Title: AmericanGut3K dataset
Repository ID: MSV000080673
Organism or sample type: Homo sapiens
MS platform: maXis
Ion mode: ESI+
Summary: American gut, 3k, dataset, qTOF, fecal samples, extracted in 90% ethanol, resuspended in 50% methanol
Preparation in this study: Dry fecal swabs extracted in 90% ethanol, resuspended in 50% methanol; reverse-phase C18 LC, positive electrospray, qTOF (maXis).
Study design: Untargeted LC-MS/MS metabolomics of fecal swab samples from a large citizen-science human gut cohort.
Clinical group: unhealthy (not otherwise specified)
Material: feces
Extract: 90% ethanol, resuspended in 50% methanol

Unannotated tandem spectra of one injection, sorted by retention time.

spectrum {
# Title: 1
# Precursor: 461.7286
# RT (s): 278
m/z  intensité
148.0728  88
166.0820  84
207.1328  88
211.1218  132
217.0841  79
224.1318  113
225.1369  307
231.0502  136
283.1382  92
291.1739  77
312.1129  134
314.1292  138
315.1410  82
330.1241  140
332.1357  161
337.1518  435
381.2486  92
391.1634  96
398.1799  79
400.1944  111
417.2638  182
418.2698  90
427.2337  79
445.2628  128
458.9647  79
459.7109  150
460.0298  88
461.7286  999
}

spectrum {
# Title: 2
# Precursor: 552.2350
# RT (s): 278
m/z  intensité
157.1060  73
176.1449  75
187.1480  83
269.0905  73
269.1394  81
286.0782  88
287.2398  109
319.1650  81
330.2012  88
332.1336  164
348.1324  81
357.2216  101
395.2263  122
413.2324  638
414.2440  187
430.9160  81
431.2418  182
432.2533  122
450.2706  114
455.3035  75
493.1921  198
494.1923  81
511.2122  429
529.2133  999
530.2145  471
531.2243  143
547.2236  156
549.2927  135
}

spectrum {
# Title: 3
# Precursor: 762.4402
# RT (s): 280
m/z  intensité
150.0879  95
185.0755  92
191.0790  253
195.1127  85
216.0845  111
240.1398  95
271.1934  133
286.0781  101
344.2028  89
412.2711  95
437.1227  98
449.2580  120
453.1808  92
498.2860  120
513.2765  269
514.2853  117
522.2605  92
617.2280  107
634.3414  107
639.6196  133
662.3629  92
737.8631  240
744.4414  101
758.4064  92
759.3634  101
760.4289  879
760.4851  126
762.4435  999
}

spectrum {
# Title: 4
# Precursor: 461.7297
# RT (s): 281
m/z  intensité
126.0912  112
135.1225  76
175.0569  89
189.0806  86
189.1298  81
209.1322  81
216.0332  73
258.0751  78
269.1281  143
272.1233  110
311.1713  86
314.1308  117
332.1358  209
337.1474  253
354.6717  76
382.2393  73
391.1790  94
391.6617  104
401.1897  83
409.2422  102
413.7072  83
421.0455  102
423.3154  76
424.9372  76
445.2549  94
447.1454  81
451.7171  81
461.7325  999
}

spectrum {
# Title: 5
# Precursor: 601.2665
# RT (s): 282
m/z  intensité
81.0700  38
126.0934  36
133.0872  39
139.1095  40
155.0945  38
198.0889  49
235.8156  34
239.1164  95
240.1309  43
241.1327  36
243.1166  81
271.1378  43
271.1586  47
285.1306  104
286.1275  47
299.1409  999
300.1402  211
301.0838  41
301.1499  46
303.1318  143
303.1733  37
304.1415  51
319.1667  36
413.8415  50
440.2629  32
500.7815  33
535.2549  36
574.7155  33
}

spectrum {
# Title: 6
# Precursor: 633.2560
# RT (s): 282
m/z  intensité
113.9661  89
160.0839  94
177.0932  119
189.1014  86
227.1142  94
237.1022  86
241.1323  100
250.1033  108
254.0991  142
271.1095  117
285.0878  125
286.1170  92
287.0787  125
299.1387  549
300.1406  153
327.1236  136
339.0824  100
373.1277  86
403.2567  92
411.1992  122
454.2559  94
469.2960  92
479.1910  86
509.1407  97
580.0248  89
631.2810  100
631.3260  92
633.2542  999
}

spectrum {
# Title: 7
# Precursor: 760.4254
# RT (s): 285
m/z  intensité
172.1280  114
177.0201  159
191.0820  151
251.1313  118
259.1154  253
283.0984  139
291.1381  126
291.1714  122
301.1827  192
309.9465  151
343.1821  155
353.2492  143
358.1222  110
361.0170  118
362.2144  130
395.2114  114
404.9138  114
477.1799  114
490.1553  118
494.2668  135
513.2838  371
567.2260  130
635.3549  192
636.3389  118
691.4399  118
714.4191  135
758.3988  147
760.4283  999
}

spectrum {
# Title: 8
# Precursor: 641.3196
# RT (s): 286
m/z  intensité
89.0568  101
125.9899  95
191.0758  95
216.9539  98
245.0696  114
248.9107  124
267.1204  127
268.1239  130
274.1710  149
285.1310  308
301.1512  999
302.1566  298
310.1225  101
321.1070  105
358.1799  108
426.2603  114
430.1787  136
431.1867  270
445.2152  140
492.2778  168
516.2339  812
517.1555  136
517.2493  241
523.2786  101
624.2814  111
638.4470  105
639.3025  771
641.3200  821
}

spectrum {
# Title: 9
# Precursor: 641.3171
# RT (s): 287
m/z  intensité
124.0661  161
166.1246  116
190.9507  113
212.1662  110
229.1330  291
241.1362  226
257.1310  226
257.1681  161
269.1221  110
283.1456  116
284.1517  150
291.0989  110
301.1566  999
302.1543  123
328.1361  212
339.1551  120
367.1623  140
371.2655  130
385.1736  229
411.1628  120
429.1667  397
430.1685  123
431.1808  619
432.1835  171
516.2429  318
579.8359  127
602.0154  140
639.2985  855
}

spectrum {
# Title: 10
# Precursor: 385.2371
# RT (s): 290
m/z  intensité
105.0730  118
123.0752  78
135.0803  78
143.0863  78
151.1466  78
155.0632  78
157.0990  91
161.0958  85
166.0776  101
169.1049  82
170.0606  82
171.1178  304
182.0623  88
186.1228  127
187.1023  101
197.0791  85
207.1334  134
209.1336  157
213.1294  131
219.1719  78
245.1574  131
254.1604  78
257.0768  163
301.8221  88
350.2174  160
367.2283  271
383.1627  206
385.2389  999
}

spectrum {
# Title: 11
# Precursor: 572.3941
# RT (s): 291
m/z  intensité
133.0475  68
138.1286  282
153.0332  66
154.1173  121
166.1213  676
167.1275  98
181.0877  68
182.9606  59
184.1339  999
185.1355  114
189.0553  66
203.1782  64
247.1661  64
263.1360  61
301.1659  77
311.1442  59
382.0100  75
393.9745  82
408.1776  57
431.2713  77
524.2339  71
535.4483  66
553.7604  80
568.9930  61
569.3347  100
569.4333  105
569.8157  68
572.3910  974
}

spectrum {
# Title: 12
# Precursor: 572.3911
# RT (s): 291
m/z  intensité
141.0168  56
142.9329  67
154.1259  70
166.1244  586
184.1316  958
185.1408  150
187.9759  61
188.1018  61
194.9791  80
199.1490  59
216.1273  63
282.1180  85
317.0948  54
318.1444  65
340.2171  56
346.1348  61
347.1851  93
387.2635  72
406.0761  59
413.1632  54
422.1505  70
425.7676  56
437.9514  70
445.5241  65
515.3625  67
526.2654  59
541.7249  63
572.3981  999
}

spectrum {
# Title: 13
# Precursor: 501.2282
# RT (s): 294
m/z  intensité
82.0719  75
91.0538  73
105.0664  75
121.0673  64
130.0892  78
137.1294  81
142.9380  999
144.9432  64
160.1181  78
160.9572  105
213.1648  122
229.1980  67
231.2107  64
236.1152  81
268.1909  105
270.9186  102
285.1440  87
353.1722  67
391.2191  67
412.2810  73
429.1918  67
437.2828  84
491.7489  75
493.2794  78
494.7185  99
498.2655  75
499.1831  105
499.2477  73
}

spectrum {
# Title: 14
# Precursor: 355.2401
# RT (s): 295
m/z  intensité
83.0529  807
93.0688  538
103.0773  615
105.0668  461
121.0994  480
127.1128  423
136.0852  480
161.1308  346
167.1083  634
173.1322  423
175.1456  365
180.1107  653
181.0547  442
194.1180  327
195.1528  346
201.1682  653
215.1779  327
229.1960  999
235.0800  365
237.1641  442
263.1915  615
271.1676  500
274.0541  327
277.0623  442
314.1710  384
329.1580  384
337.2182  672
353.2354  346
}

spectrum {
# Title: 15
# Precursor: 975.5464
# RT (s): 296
m/z  intensité
129.0460  12
236.0964  13
238.1086  12
250.0920  17
269.1279  43
278.9242  13
292.1066  13
297.1235  286
298.1271  77
299.1385  20
357.2759  13
407.4829  14
451.2083  13
493.2195  12
511.2047  15
519.2449  12
523.2368  16
567.1462  13
582.3514  15
583.2570  999
583.7180  21
583.7665  63
583.9651  14
584.1538  14
584.2625  282
585.2637  82
586.2724  20
972.2836  14
}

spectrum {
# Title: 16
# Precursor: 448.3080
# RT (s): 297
m/z  intensité
121.0990  82
154.0773  122
167.0830  79
187.1429  82
210.1198  99
212.1474  82
226.1679  77
229.1611  102
243.9411  74
251.1769  114
257.1619  85
264.1611  79
268.0836  108
320.2604  91
321.2553  79
335.1653  94
337.2513  142
338.2529  125
339.2659  142
355.2584  207
356.2706  105
412.2874  213
413.3004  125
414.2982  352
430.2913  999
431.3008  457
432.3029  79
435.2679  79
}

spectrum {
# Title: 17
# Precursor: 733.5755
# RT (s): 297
m/z  intensité
126.9446  107
149.1349  170
153.0901  110
165.1530  97
175.1537  93
215.1815  113
221.1525  213
226.8442  137
236.0871  87
239.1201  90
250.1964  120
275.0042  103
289.0841  107
311.9710  103
315.2354  123
322.2678  107
328.0478  93
341.1271  110
346.1961  107
357.2156  93
357.2793  999
358.2834  453
375.2846  123
380.1344  93
504.2322  100
545.6370  87
584.2763  180
646.8963  120
}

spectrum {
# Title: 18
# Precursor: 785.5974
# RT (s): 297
m/z  intensité
121.1002  79
159.0054  58
159.1086  54
160.1200  60
161.1365  66
167.1090  111
168.0370  52
221.1503  90
226.1814  54
249.1534  62
280.2328  60
297.2579  66
309.2491  56
327.2702  69
347.1546  60
357.2775  999
358.2827  373
359.2993  79
371.2453  67
387.2659  69
391.2838  103
397.2425  99
407.9921  67
478.1428  56
505.2580  58
585.2681  56
666.1188  71
704.6123  71
}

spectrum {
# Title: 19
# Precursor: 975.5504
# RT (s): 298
m/z  intensité
183.1077  25
217.0512  24
253.1372  25
262.8849  42
292.8912  21
297.1230  276
298.1279  39
329.1414  21
382.1761  19
413.2637  31
484.2330  27
543.2812  21
549.2538  20
551.1916  18
561.2595  18
565.2299  21
583.2557  999
583.7546  40
584.2579  380
585.2672  115
586.2668  36
616.3155  24
633.1589  25
639.2151  18
659.1635  20
777.8531  23
778.8826  19
957.4608  24
}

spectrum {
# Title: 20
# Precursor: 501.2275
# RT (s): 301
m/z  intensité
112.9830  49
134.0883  68
142.9376  999
145.0991  46
160.9450  106
178.0827  42
193.1212  34
222.0363  38
229.1565  38
237.1076  59
237.1826  34
254.1480  40
299.0097  40
319.0595  34
347.8254  57
359.2983  76
363.1200  87
364.3132  38
376.0762  44
395.1897  57
435.1712  36
449.3360  53
459.2493  63
462.3316  38
468.3434  38
469.3103  46
487.4562  34
499.3130  34
}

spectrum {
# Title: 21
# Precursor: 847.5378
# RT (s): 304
m/z  intensité
125.0937  19
147.1195  45
155.0821  17
174.1375  19
185.1341  17
208.1445  24
244.9180  24
247.1671  46
263.1758  18
313.2243  27
332.1130  21
337.2542  36
338.2614  31
347.0708  18
355.2209  19
355.2626  284
356.2671  75
357.2632  25
359.2896  32
373.2788  66
391.2139  19
391.2850  999
392.2862  193
393.2881  33
410.1873  18
453.1900  19
722.7725  20
750.0911  29
}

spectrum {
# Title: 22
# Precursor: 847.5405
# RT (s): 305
m/z  intensité
131.0881  40
161.1281  34
163.1189  29
163.1469  44
191.1444  29
194.1282  29
199.1486  40
207.1449  58
227.1772  43
247.1516  30
255.2225  37
337.2494  57
355.2643  421
356.2698  109
359.2924  96
360.3047  67
373.2729  229
374.2774  109
391.2384  34
391.2838  999
392.2823  284
393.2917  68
409.2982  31
433.1274  31
457.3434  37
749.5744  94
801.0361  35
828.2025  29
}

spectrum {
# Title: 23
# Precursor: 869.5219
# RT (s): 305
m/z  intensité
87.0468  38
160.9505  40
199.1378  37
258.2365  43
268.0566  56
355.2430  48
374.2748  40
381.2744  164
391.2827  56
392.2161  40
392.2882  122
399.2953  119
400.2961  42
412.0538  37
413.2660  999
414.2693  433
415.3003  37
445.2740  46
449.2726  46
468.0992  53
479.2454  45
513.1790  40
530.2379  42
564.2375  51
570.1635  74
594.1811  37
635.2806  38
704.0370  40
}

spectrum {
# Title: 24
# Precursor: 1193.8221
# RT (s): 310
m/z  intensité
373.2696  16
391.2812  30
392.2879  20
408.3129  19
409.3071  27
410.2453  12
411.2510  686
412.2559  176
413.2655  999
414.0905  13
414.2712  220
415.2827  140
416.2794  23
429.2374  26
431.2805  44
432.2875  20
608.4009  19
608.9106  29
792.0573  13
801.5262  123
802.5297  67
803.5424  198
804.0461  27
804.5500  126
805.5523  37
806.5677  16
819.5215  13
1193.8240  19
}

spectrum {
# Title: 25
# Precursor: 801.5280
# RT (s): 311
m/z  intensité
199.1487  34
201.1590  31
210.1369  34
255.1785  31
327.2588  30
337.2512  80
355.2621  162
356.2703  36
357.2822  73
373.2705  220
374.2759  60
375.2693  37
391.2455  45
391.2866  265
392.2909  83
392.7441  39
408.3108  208
409.2318  44
409.3099  104
411.1838  29
411.2484  597
412.2558  211
413.2666  999
414.2746  248
415.2752  219
431.2802  50
471.8924  31
607.8274  32
}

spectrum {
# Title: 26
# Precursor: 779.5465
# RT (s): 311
m/z  intensité
119.0837  69
145.0989  118
159.1165  90
173.1376  195
175.1420  96
177.1087  67
196.1391  83
275.1260  81
285.3166  94
309.2576  140
319.2483  122
325.2523  195
337.2523  197
350.1350  67
355.2641  714
356.2699  197
357.2793  189
371.2584  183
372.2685  114
373.2717  871
374.2784  191
375.2879  128
389.2668  600
391.2844  999
392.2990  287
395.2260  79
479.2421  112
776.9604  81
}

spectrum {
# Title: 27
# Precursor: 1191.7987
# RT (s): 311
m/z  intensité
103.0525  80
343.1253  113
392.2808  75
397.0219  65
411.2513  409
412.0972  125
412.2571  454
413.2665  999
414.2475  98
414.2766  364
415.2784  148
416.2841  75
431.2788  143
432.2741  103
473.2350  75
475.1566  75
515.2708  80
529.3754  65
574.1432  85
767.3968  78
799.4042  83
801.5323  274
802.5369  135
803.5341  186
804.3416  118
804.5599  156
881.0155  88
1150.7927  80
}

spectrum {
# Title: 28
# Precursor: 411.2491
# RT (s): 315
m/z  intensité
107.0881  13
171.0778  17
188.1494  15
212.1438  11
213.1313  13
218.9378  18
221.2086  16
256.1112  12
271.0448  11
291.1696  13
310.2566  14
327.0066  19
331.6630  13
345.0971  14
347.0604  10
351.2646  10
352.1823  10
353.4327  16
355.1283  11
358.2822  10
367.1951  17
370.1467  15
374.2377  14
391.2859  12
392.2916  27
408.1413  12
409.2194  10
411.2523  999
}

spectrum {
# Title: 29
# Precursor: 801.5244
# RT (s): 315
m/z  intensité
389.2695  10
411.2501  999
412.2532  271
413.2654  217
414.2702  53
429.2594  19
799.5182  47
801.5269  43
}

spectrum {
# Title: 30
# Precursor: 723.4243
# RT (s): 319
m/z  intensité
113.0553  42
149.0799  48
167.1439  36
227.0864  45
244.1749  37
297.2545  67
335.2313  48
354.2654  44
373.2669  55
389.2664  81
394.7723  44
411.2514  999
411.4456  40
412.2554  424
413.2566  112
414.2753  37
431.2746  48
437.1996  78
439.2001  37
445.3186  40
502.3188  45
533.0439  40
589.1597  45
592.3419  37
621.7040  52
643.0735  54
658.9845  60
721.3040  52
}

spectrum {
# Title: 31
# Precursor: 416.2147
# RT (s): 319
m/z  intensité
83.0519  20
93.0754  16
107.0867  24
115.0121  20
119.0846  999
120.0893  144
121.0663  19
123.1174  15
133.0684  15
135.0792  114
136.0128  16
136.0803  30
143.0851  18
152.0788  15
168.9126  16
228.1876  21
281.1399  18
295.0139  18
379.3378  15
380.6523  18
381.2718  25
391.1442  26
397.2095  15
410.1799  27
412.1838  19
414.1959  18
414.3264  16
416.2162  34
}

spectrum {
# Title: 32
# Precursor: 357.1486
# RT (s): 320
m/z  intensité
122.0670  70
131.0894  50
141.0356  62
175.1453  120
185.1302  42
197.1514  64
209.1272  64
209.1490  46
213.1644  48
217.0791  56
219.1428  52
221.1558  46
237.2206  56
239.1617  42
247.0916  52
264.0045  42
279.2112  46
283.1284  64
288.1974  50
299.1740  50
325.1636  52
332.2003  52
336.2086  75
341.2375  75
341.2657  62
353.1724  46
355.2596  270
357.1482  999
}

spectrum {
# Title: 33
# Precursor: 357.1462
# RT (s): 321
m/z  intensité
122.0663  55
143.0835  32
194.1031  23
215.1763  27
223.1570  42
225.1607  28
226.0311  31
257.1184  37
269.1246  35
277.1708  47
278.0945  35
286.2250  24
294.9257  21
312.2857  28
314.1868  31
332.2009  42
338.2170  23
339.3152  42
354.7039  29
355.2438  110
355.3332  33
357.1504  999
}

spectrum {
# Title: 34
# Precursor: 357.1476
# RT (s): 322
m/z  intensité
107.0862  39
117.0547  43
119.0850  48
125.0177  48
129.1319  39
145.1012  35
149.1340  43
159.0042  46
164.8084  39
172.0796  46
179.1868  44
185.0613  50
189.1248  48
197.1082  54
205.1288  44
207.1797  82
230.1110  61
282.1024  46
317.0298  78
317.2285  74
328.0565  46
332.1959  98
332.8794  39
334.1436  46
336.3610  46
355.2357  61
355.2598  74
357.1465  999
}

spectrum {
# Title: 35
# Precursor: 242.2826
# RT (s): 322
m/z  intensité
97.1036  101
100.9920  95
131.0539  76
157.0851  60
160.0540  70
165.1422  79
175.0710  76
181.0505  92
196.9822  95
242.2844  999
}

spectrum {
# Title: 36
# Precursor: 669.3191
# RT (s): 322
m/z  intensité
99.0838  110
117.0900  77
145.1055  107
177.0861  97
212.1680  97
215.2385  127
217.0061  74
244.0068  80
248.0566  77
257.0005  104
279.1308  74
309.2139  104
331.1881  104
335.1641  110
343.1239  104
350.1237  84
357.0891  107
357.1456  999
369.1458  107
371.2516  87
402.2404  94
423.1779  77
437.2101  74
469.2418  110
488.3640  70
621.9822  74
622.0274  134
649.0108  74
}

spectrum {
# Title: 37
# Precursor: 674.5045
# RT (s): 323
m/z  intensité
117.0911  638
175.1302  128
198.0491  166
233.1751  128
255.0429  133
283.0044  128
307.0841  150
314.1529  133
321.1542  128
343.1259  316
357.1532  999
358.1486  122
359.1428  139
407.2431  150
407.3004  133
413.2692  189
421.9194  244
437.0468  133
465.0865  166
481.1899  144
508.2546  144
561.1938  122
595.4310  139
621.4185  150
648.0688  139
657.4096  166
657.4650  216
674.4981  555
}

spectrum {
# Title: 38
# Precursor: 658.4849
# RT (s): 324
m/z  intensité
101.0954  60
117.0898  999
129.0549  65
130.0927  116
133.0888  79
136.0948  74
159.1396  63
164.0620  70
175.1329  383
233.1706  446
238.1019  70
241.1597  60
289.2310  88
292.2220  65
299.1520  70
325.2158  58
349.2621  156
369.1426  93
394.8725  74
405.1604  58
407.2975  137
464.1647  91
499.2381  81
557.1577  98
558.1830  70
595.3072  72
604.2306  63
616.1880  105
}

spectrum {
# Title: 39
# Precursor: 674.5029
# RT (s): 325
m/z  intensité
85.1018  90
117.0921  83
175.1320  116
211.1500  105
297.1176  83
335.1600  79
343.1320  146
357.1615  98
357.2732  90
358.1586  90
361.1507  98
369.1443  86
379.0360  94
407.2341  105
407.2920  116
425.3166  83
427.2761  113
464.1502  90
465.1049  83
465.3397  83
552.2521  105
558.7332  94
564.1194  86
627.2454  124
630.0965  116
658.4778  116
660.3649  113
674.5056  999
}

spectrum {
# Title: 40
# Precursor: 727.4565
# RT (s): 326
m/z  intensité
85.0642  70
159.1093  53
178.0342  51
195.1479  55
269.1237  53
285.2862  78
289.2175  51
340.6877  66
357.2779  119
358.2766  62
383.2099  94
383.2615  51
412.1704  59
414.2589  55
415.2812  999
416.2877  107
417.1913  49
417.2890  70
430.1270  51
433.2908  158
460.2557  90
504.3642  49
595.2657  49
627.9489  84
657.7599  51
671.3996  59
683.2767  53
725.3296  86
}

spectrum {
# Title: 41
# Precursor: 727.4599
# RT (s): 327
m/z  intensité
132.9893  67
139.1182  67
145.0994  85
204.9805  77
255.0023  62
332.0904  51
337.2305  51
357.2740  51
369.2277  56
383.2605  113
392.1671  54
415.2792  999
415.7065  51
416.2888  367
432.0365  77
433.2830  254
455.2133  69
464.2839  95
575.3209  116
577.1609  59
598.9977  51
656.8093  56
673.0225  69
685.2972  67
705.3331  69
725.3105  62
725.4041  182
725.4620  54
}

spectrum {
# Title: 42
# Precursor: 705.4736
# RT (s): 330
m/z  intensité
121.1042  53
131.0946  47
135.1145  87
147.1150  53
149.1331  99
175.1476  68
183.1170  70
185.1329  46
188.0518  43
209.1406  43
221.1544  114
233.2415  49
277.2161  46
306.2283  49
315.0333  50
322.2592  100
333.1587  46
357.2776  999
357.7953  49
358.2776  293
359.2859  44
375.2874  158
415.3034  50
419.1846  53
447.2012  70
477.2221  44
662.7186  56
670.5757  47
}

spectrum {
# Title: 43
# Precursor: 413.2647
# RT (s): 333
m/z  intensité
81.0646  100
95.0868  67
133.0669  56
135.1173  118
147.0798  64
154.1198  59
161.1322  67
175.1481  203
177.1554  56
184.9389  85
185.1338  69
199.1262  82
241.1954  108
279.1174  56
297.2381  59
299.1245  64
319.2404  69
337.2428  77
355.2624  177
356.2674  259
357.1547  170
371.1573  175
373.2767  141
375.3017  87
397.3285  87
410.7502  92
411.2544  82
413.2657  999
}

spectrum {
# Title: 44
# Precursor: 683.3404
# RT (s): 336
m/z  intensité
129.0519  89
132.1001  79
175.0929  79
187.1061  75
253.0972  89
338.6945  89
349.1656  82
357.0918  79
357.1482  445
358.1460  82
359.1451  86
371.1626  999
388.0814  103
389.1734  92
390.1772  110
417.1002  82
425.1640  79
444.2795  79
453.1305  92
469.0252  106
501.2575  157
521.3104  164
537.2767  130
539.2114  89
627.0402  92
664.3232  99
666.4623  123
679.4481  82
}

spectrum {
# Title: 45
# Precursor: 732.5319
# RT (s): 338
m/z  intensité
115.0697  599
116.9226  500
119.0726  649
175.1343  500
198.0610  599
204.0134  999
242.1910  524
245.1460  524
272.1542  599
277.9967  549
282.0515  699
283.1041  599
298.1694  524
342.2848  524
351.2682  624
355.2045  575
371.1729  599
375.2384  899
384.2347  624
386.1997  699
387.1467  824
434.1898  599
578.9613  549
631.1836  524
665.3687  724
676.3560  575
715.5292  724
729.4343  524
}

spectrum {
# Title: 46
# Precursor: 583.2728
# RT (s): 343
m/z  intensité
95.0832  81
119.0919  71
130.0927  49
132.0983  54
145.1070  74
171.1106  54
181.1169  49
183.1333  57
188.9282  47
201.1632  427
202.1763  113
343.1747  73
403.2113  83
407.1436  47
463.1848  47
463.2282  150
464.2308  78
465.2395  49
483.3198  49
502.0642  51
507.3365  56
523.2474  164
524.2444  84
545.0683  56
558.0182  66
564.3823  52
581.3013  56
583.2747  999
}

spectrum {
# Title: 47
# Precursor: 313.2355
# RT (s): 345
m/z  intensité
77.0046  75
95.0832  91
125.0056  68
125.0226  72
133.0964  94
143.0014  59
183.1376  107
188.1448  81
267.2296  91
313.2322  999
}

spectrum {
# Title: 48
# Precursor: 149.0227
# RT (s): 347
m/z  intensité
121.0282  262
149.0221  999
}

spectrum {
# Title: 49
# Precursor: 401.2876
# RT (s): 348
m/z  intensité
115.0897  70
115.9644  84
131.0808  60
161.9853  87
175.1905  94
185.0536  104
229.1030  110
259.1090  94
267.0432  70
270.1235  80
311.2168  80
329.2625  110
354.1321  70
356.2652  67
375.9592  74
377.0526  70
382.2933  60
383.2993  87
383.3291  107
399.2299  53
401.2880  999
}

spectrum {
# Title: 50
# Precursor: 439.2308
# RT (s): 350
m/z  intensité
79.0520  20
109.1007  28
121.1042  23
135.1199  20
139.0751  23
166.0455  32
177.1625  88
191.1120  26
195.1787  23
260.1714  31
299.2607  30
306.2122  25
317.2178  33
319.1842  41
348.2667  28
371.1754  53
377.2428  32
379.2037  52
380.2067  26
395.2030  20
411.0771  26
423.3484  33
433.1682  22
435.1472  21
437.1944  151
437.2352  111
437.3223  53
439.2321  999
}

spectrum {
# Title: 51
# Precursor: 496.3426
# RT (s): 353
m/z  intensité
104.1005  48
124.9967  58
147.1118  23
159.0817  26
164.1431  34
171.1438  39
184.0732  999
185.0989  31
191.1268  23
198.1441  27
215.1126  34
220.1215  27
252.2009  34
277.0009  23
286.9893  25
297.2755  29
313.2699  36
315.2388  54
319.2317  28
383.1605  42
420.2101  27
451.9996  33
471.0363  28
475.2231  28
493.2165  33
493.2787  25
494.2961  34
496.3375  292
}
